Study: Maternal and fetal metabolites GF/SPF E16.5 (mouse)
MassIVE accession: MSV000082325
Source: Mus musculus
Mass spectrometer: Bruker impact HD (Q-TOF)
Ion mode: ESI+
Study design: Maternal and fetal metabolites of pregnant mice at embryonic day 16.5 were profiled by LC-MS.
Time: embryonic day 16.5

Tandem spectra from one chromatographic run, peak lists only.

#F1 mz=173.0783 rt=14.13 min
148.9756  100
173.0797  1000

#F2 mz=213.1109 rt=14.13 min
84.0787  150
97.0949  50
127.0306  74
130.0850  1000
131.0644  79
131.0947  62
170.1904  203
192.0335  41
213.1125  962

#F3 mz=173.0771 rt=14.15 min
114.0563  79
131.0802  49
158.9763  30
173.0783  1000

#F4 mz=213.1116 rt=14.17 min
83.0801  49
130.0852  1000
131.0875  158
145.0765  104
146.9715  89
162.0790  58
170.1875  190
172.9618  63
183.0774  55
195.0872  35
213.1147  539

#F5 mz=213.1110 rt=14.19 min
80.9486  68
83.0835  65
85.1015  84
100.1091  71
102.0901  45
130.0866  671
138.0922  74
149.9418  65
153.0626  87
170.1918  87
171.1940  68
173.1034  55
199.9925  84
213.1139  1000

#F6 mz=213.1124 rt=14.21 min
83.0851  35
97.0995  150
130.0844  708
131.0873  52
153.1572  43
170.1880  171
171.1935  64
182.0908  66
213.1140  1000

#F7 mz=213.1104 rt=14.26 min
82.0743  84
83.0895  97
97.0648  42
130.0852  814
152.9347  39
153.1645  149
170.1962  136
171.1959  76
213.1093  1000

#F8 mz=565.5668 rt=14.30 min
226.9494  28
281.2744  31
281.2990  136
282.2141  26
282.2780  705
283.2815  118
284.2869  41
299.3065  184
300.3162  70
309.3234  85
310.3112  691
311.3126  204
312.2262  28
312.3164  32
327.3378  55
328.3432  38
546.5232  31
565.5690  1000

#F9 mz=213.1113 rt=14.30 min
80.9488  60
82.9468  100
89.9217  110
128.1447  130
129.0269  80
130.0865  1000
131.0881  90
131.9283  80
145.0397  90
152.1059  77
170.1931  94
171.1936  57
196.1218  60
213.1121  709

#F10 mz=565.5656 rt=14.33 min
96.9283  30
132.9901  32
260.9476  27
281.2939  142
282.2774  991
283.2807  164
296.9311  27
299.3030  121
300.3091  41
309.3252  95
310.3110  706
311.3153  157
327.3331  299
409.0511  39
447.2312  28
471.3272  29
562.5028  28
565.5679  1000

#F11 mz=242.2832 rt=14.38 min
77.0522  44
84.0872  36
85.0997  36
90.9749  31
106.9437  22
109.0588  28
125.0289  20
135.9907  32
161.9676  13
195.9889  20
239.2938  13
240.2281  46
242.2828  1000

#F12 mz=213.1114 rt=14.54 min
83.0861  58
100.1080  26
105.0702  46
129.0454  53
130.0854  1000
131.0890  58
133.0743  50
170.1885  139
171.1906  46
213.1091  740

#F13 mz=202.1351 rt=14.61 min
80.9483  76
120.0561  867
121.0563  117
122.0501  70
135.0027  139
143.0663  60
143.0834  57
146.0716  73
155.9708  51
156.9745  79
161.1130  95
179.9738  209
202.1356  1000

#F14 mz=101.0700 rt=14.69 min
79.9966  102
89.0013  201
90.0014  117
98.0080  424
101.0703  1000

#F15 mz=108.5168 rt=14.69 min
87.0028  1000
89.0026  200
100.0041  217

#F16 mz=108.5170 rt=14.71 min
77.9964  243
87.0033  1000
96.0072  736
98.0149  162
100.9291  162
105.0140  270

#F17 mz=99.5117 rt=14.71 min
74.9386  34
75.9399  34
79.0009  62
83.8946  80
87.0042  212
88.0048  410
90.9466  43
92.9491  59
93.0008  62
96.0095  168
97.0096  1000
98.0045  116

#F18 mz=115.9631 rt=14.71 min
74.9368  376
76.9342  18
90.9368  25
91.9615  25
92.9457  70
95.9570  20
102.9423  67
110.9567  35
115.9623  1000

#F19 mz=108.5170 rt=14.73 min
77.9989  333
86.0035  164
86.0541  73
87.0038  988
93.0383  182
94.0069  127
95.0100  151
96.0081  788
97.0109  303
98.0130  1000
100.0115  291
106.0149  212

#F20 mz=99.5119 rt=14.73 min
79.0694  26
81.0447  38
84.9495  38
87.0039  658
88.0041  372
89.0025  81
92.9485  50
93.0017  66
96.0084  478
97.0094  1000
98.0070  249

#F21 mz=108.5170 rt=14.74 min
78.0015  78
86.0079  217
87.0045  1000
88.0037  82
88.9499  64
90.9003  64
90.9516  98
95.0111  148
96.0082  875
96.9115  82
97.0539  46
97.9484  53
98.0144  498
105.0161  237
106.0149  135

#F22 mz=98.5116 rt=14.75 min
86.0083  65
87.0041  1000
87.1115  62
88.0020  370
88.9504  37
89.0015  185
90.9499  58
95.0133  202
95.0313  71
96.0083  511
96.9655  64
97.0085  705

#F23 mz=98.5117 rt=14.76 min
77.9995  104
80.0328  34
82.9979  51
86.0063  213
87.0032  1000
87.0562  37
88.0045  83
88.9542  54
89.0042  91
90.9488  29
92.9470  26
95.0118  150
95.9527  38
96.0098  857
96.1118  27
97.0090  358

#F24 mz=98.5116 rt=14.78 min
76.9979  30
78.0015  33
86.0060  121
86.9739  34
87.0037  999
90.9463  51
91.0082  26
95.0116  101
96.0091  1000
97.0085  149

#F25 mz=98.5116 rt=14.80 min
77.9996  58
79.9970  28
82.9967  25
86.0046  84
87.0041  888
87.1059  25
88.0045  24
88.0248  26
89.9797  24
90.0078  26
90.9475  43
95.0112  88
95.9742  21
96.0088  1000
96.1065  20
97.0114  66

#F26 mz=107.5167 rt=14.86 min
77.0009  248
86.0066  1000
93.0198  239
95.0112  550

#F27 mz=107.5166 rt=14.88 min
77.0009  246
78.0003  219
84.0162  187
85.9435  198
86.0054  1000
86.0254  166
87.0044  187
93.0196  273
95.0107  738
95.9922  198
97.9500  70
97.9910  123
104.0147  267

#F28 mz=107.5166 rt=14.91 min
74.9480  209
86.0046  1000
93.0190  322
95.0085  252
96.9515  174
97.0088  209
97.9531  322
104.0056  244
105.0245  287

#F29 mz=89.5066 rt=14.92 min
77.9982  130
86.0053  77
87.0039  1000

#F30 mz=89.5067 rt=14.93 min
77.0009  25
77.9982  96
86.0070  84
87.0037  1000
88.0035  23

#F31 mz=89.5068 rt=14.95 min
77.9989  93
86.0062  57
87.0042  1000
88.0063  22

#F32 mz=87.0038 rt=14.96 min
74.9406  14
77.0042  29
77.9985  108
79.0211  21
81.9392  13
82.9975  11
84.9602  70
85.0051  10
87.0042  1000

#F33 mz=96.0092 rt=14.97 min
77.0024  57
77.9761  24
77.9991  78
86.0062  286
87.0039  1000
88.0071  39
88.9506  37
90.9482  74
92.0444  28
96.0097  299

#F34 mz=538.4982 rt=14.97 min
240.9115  170
348.9973  170
353.1818  170
408.4930  165
470.4050  183
475.1165  252
476.7649  188
498.4959  225
499.0977  165
507.4938  220
510.0038  1000
510.2503  174
519.0058  624
519.4534  257
521.5417  229
526.9780  202
528.0045  174
533.7526  183

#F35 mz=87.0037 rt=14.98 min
74.9351  10
78.0012  49
82.9801  8
82.9955  18
83.9463  15
84.9609  44
85.0867  13
87.0043  1000

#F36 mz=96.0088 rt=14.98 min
77.0053  24
77.9992  88
82.9954  29
85.0066  24
86.0070  316
87.0044  1000
90.9507  95
96.0092  351

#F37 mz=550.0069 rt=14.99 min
74.9335  52
115.9584  161
131.9744  50
133.9680  137
151.9777  26
184.9520  35
526.4925  29
526.9928  924
527.4381  27
527.4943  196
528.0072  57
529.4899  48
537.5032  48
538.5007  1000
539.0034  183
539.5053  100
540.0031  30
540.4971  33

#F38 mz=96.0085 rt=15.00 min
77.0010  35
77.9986  104
85.0067  26
86.0054  228
87.0040  1000
89.8664  22
90.9469  52
94.0648  36
96.0080  357

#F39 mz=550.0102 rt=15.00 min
74.9333  58
95.0078  41
115.9589  214
133.9681  157
151.9803  44
454.9316  30
517.9944  66
525.9930  83
526.4952  85
526.9924  911
527.4968  307
527.9899  88
536.9916  49
537.5007  63
538.4991  1000
539.0040  160
539.5067  119
540.0138  40
